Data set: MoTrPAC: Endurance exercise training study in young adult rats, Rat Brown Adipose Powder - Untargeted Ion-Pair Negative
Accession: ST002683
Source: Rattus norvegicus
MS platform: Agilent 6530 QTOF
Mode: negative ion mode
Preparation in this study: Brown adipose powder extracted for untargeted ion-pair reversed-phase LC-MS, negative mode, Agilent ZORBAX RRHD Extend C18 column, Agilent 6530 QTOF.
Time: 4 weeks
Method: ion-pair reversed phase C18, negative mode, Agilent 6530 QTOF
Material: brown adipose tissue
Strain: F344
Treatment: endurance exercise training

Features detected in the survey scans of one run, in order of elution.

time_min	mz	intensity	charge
8.60	722.195	3.8e3	-
8.60	816.043	3.6e3	-
8.60	879.039	3.0e3	1
8.60	529.003	2.9e3	-
8.60	530.960	2.5e3	-
8.62	885.057	5.1e3	-
8.62	1011.311	3.4e3	1
8.62	535.019	2.1e3	-
8.63	656.176	6.7e3	1
8.63	130.944	4.0e3	-
8.63	411.043	3.3e3	-
8.63	678.158	2.2e3	-
8.65	410.046	7.3e3	-
8.65	394.090	6.5e3	-
8.65	600.988	3.9e3	1
8.65	685.966	2.5e3	-
8.65	132.924	2.1e3	-
8.65	391.116	2.0e3	-
8.67	594.973	2.8e3	-
8.67	116.929	2.7e3	-
8.67	855.227	2.4e3	1
8.67	115.921	2.1e3	-
8.68	161.914	4.3e3	-
8.72	219.978	4.4e3	-
8.72	381.010	2.7e3	-
8.73	143.992	3.0e3	-
8.75	217.003	7.7e3	-
8.75	222.952	3.5e3	-
8.80	330.061	2.5e3	-
8.83	141.017	4.5e3	-
8.83	301.980	2.1e3	-
8.87	383.984	1.9e3	-
8.88	444.122	2.9e3	-
8.88	243.899	2.6e3	-
8.90	225.927	5.0e3	-
8.92	486.876	2.4e3	-
8.92	231.943	2.1e3	-
8.93	401.899	2.1e3	-
8.95	280.159	3.9e3	-
8.95	245.036	3.6e3	-
8.98	582.192	3.8e3	-
8.98	413.023	3.7e3	-
9.03	940.200	3.7e3	-
9.03	1002.171	2.5e3	1
9.05	980.188	6.6e3	-
9.05	671.076	3.2e3	1
9.05	756.051	2.9e3	-
9.05	844.359	2.7e3	-
9.05	677.090	2.3e3	-
9.05	762.068	2.0e3	-
9.05	306.075	2.0e3	-
9.07	305.070	3.5e3	-
9.08	667.064	6.6e3	1
9.08	740.086	3.9e3	-
9.10	734.068	3.7e3	1
9.10	731.102	2.2e3	1
9.10	773.197	2.0e3	-
9.12	661.127	8.7e3	1
9.12	395.088	4.2e3	1
9.12	1166.274	4.0e3	1
9.12	1188.256	3.1e3	1
9.12	981.190	3.0e3	1
9.13	576.106	5.5e3	1
9.15	485.102	7.5e3	-
9.15	221.005	2.7e3	-
9.17	279.009	4.6e3	-
9.17	201.997	3.8e3	-
9.17	397.036	3.6e3	-
9.17	214.987	3.6e3	-
9.17	342.006	2.5e3	-
9.17	391.020	2.2e3	-
9.18	223.979	3.1e3	-
9.18	300.992	2.5e3	-
9.18	217.962	2.5e3	-
9.18	161.914	2.0e3	-
9.20	338.067	3.9e3	-
9.22	822.180	8.9e3	1
9.22	341.085	8.1e3	1
9.22	866.138	2.0e3	-
9.23	443.046	8.8e3	1
9.23	536.069	6.6e3	1
9.23	304.061	5.0e3	-
9.23	844.159	5.0e3	1
9.23	163.937	4.2e3	-
9.23	1055.194	3.9e3	1
9.23	528.024	3.3e3	-
9.23	1033.215	3.3e3	-
9.23	354.062	2.6e3	-
9.23	1077.172	2.3e3	1
9.23	309.954	2.2e3	-
9.25	843.135	8.9e3	-
9.25	865.117	7.4e3	-
9.25	557.090	6.8e3	1
9.25	676.063	6.8e3	1
9.25	1076.153	4.7e3	-
9.25	887.099	4.3e3	-
9.25	289.995	4.2e3	-
9.25	96.970	3.8e3	-
9.25	564.065	3.7e3	-
9.25	295.006	3.3e3	-
9.25	1098.135	3.1e3	-
9.25	501.030	2.9e3	-
9.25	768.126	2.7e3	-
9.25	181.947	2.6e3	-
9.25	192.018	2.5e3	-
9.25	613.002	2.3e3	-
9.25	232.010	2.2e3	-
9.25	761.041	2.1e3	-
9.25	311.977	2.0e3	-
9.25	506.040	1.9e3	-
9.27	399.046	9.8e3	-
9.27	557.093	4.8e3	-
9.27	217.003	4.1e3	-
9.30	846.158	8.5e3	1
9.30	824.176	6.3e3	1
9.30	1057.194	2.9e3	1
9.30	1035.211	2.6e3	1
9.30	404.149	2.0e3	-
9.32	635.122	5.9e3	1
9.32	783.095	3.4e3	-
9.32	720.099	2.9e3	1
9.32	805.078	2.5e3	-
9.32	299.006	2.2e3	-
9.33	711.028	3.9e3	-
9.33	322.044	2.8e3	-
9.33	225.927	2.7e3	-
9.33	815.105	2.5e3	-
9.33	837.088	2.2e3	-
9.35	689.047	6.4e3	1
9.35	626.051	6.3e3	1
9.35	1192.105	5.5e3	1
9.35	798.062	4.2e3	1
9.35	1179.196	3.8e3	1
9.37	672.008	9.2e3	1
9.37	622.068	8.2e3	1
9.37	1170.123	6.2e3	1
9.37	1175.066	4.0e3	1
9.37	665.990	3.6e3	-
9.37	756.985	3.5e3	1
9.37	663.014	2.2e3	-
9.38	650.031	3.5e3	1
9.38	839.092	3.2e3	-
9.40	707.016	9.9e3	1
9.40	644.030	3.7e3	1
9.40	133.015	3.0e3	-
9.40	1010.076	2.2e3	1
9.40	799.014	2.0e3	1
9.42	704.042	4.4e3	1
9.42	706.000	4.2e3	-
9.42	710.058	3.9e3	1
9.42	953.138	3.6e3	1
9.42	839.288	2.5e3	1
9.43	791.995	3.5e3	-
9.43	726.030	3.2e3	-
9.43	942.588	2.4e3	2
9.43	729.003	2.3e3	-
9.43	876.973	2.2e3	1
9.43	967.968	2.0e3	-
9.45	798.012	8.7e3	-
9.45	882.989	4.3e3	1
9.45	1142.119	3.4e3	1
9.45	975.118	3.0e3	-
9.45	1164.099	3.0e3	1
9.45	924.266	2.4e3	1
9.47	386.034	3.7e3	-
9.48	174.041	3.9e3	-
9.48	259.019	3.8e3	-
9.48	614.129	2.7e3	-
9.50	161.914	3.5e3	-
9.50	663.087	2.0e3	-
9.51	698.124	5.4e3	1
9.53	362.051	2.1e3	-
9.55	673.053	8.6e3	1
9.55	610.057	3.6e3	1
9.55	695.035	3.6e3	1
9.55	141.017	2.9e3	-
9.55	381.009	2.6e3	-
9.55	571.854	2.3e3	-
9.55	231.943	2.1e3	-
9.55	383.984	1.9e3	1
9.56	431.034	2.4e3	-
9.56	219.978	2.4e3	-
9.56	143.992	2.2e3	-
9.56	486.876	2.1e3	-
9.58	225.927	3.7e3	-
9.58	467.091	3.1e3	1
9.58	703.063	2.2e3	-
9.58	401.899	2.1e3	-
9.60	392.117	2.1e3	-
9.61	404.150	3.5e3	-
9.61	749.189	2.2e3	-
9.61	392.114	2.0e3	1
9.61	402.011	2.0e3	1
9.63	834.978	4.9e3	1
9.63	919.957	3.0e3	-
9.63	828.963	2.3e3	-
9.65	682.128	6.3e3	1
9.65	1183.082	6.2e3	1
9.65	662.051	3.2e3	1
9.65	743.985	2.5e3	-
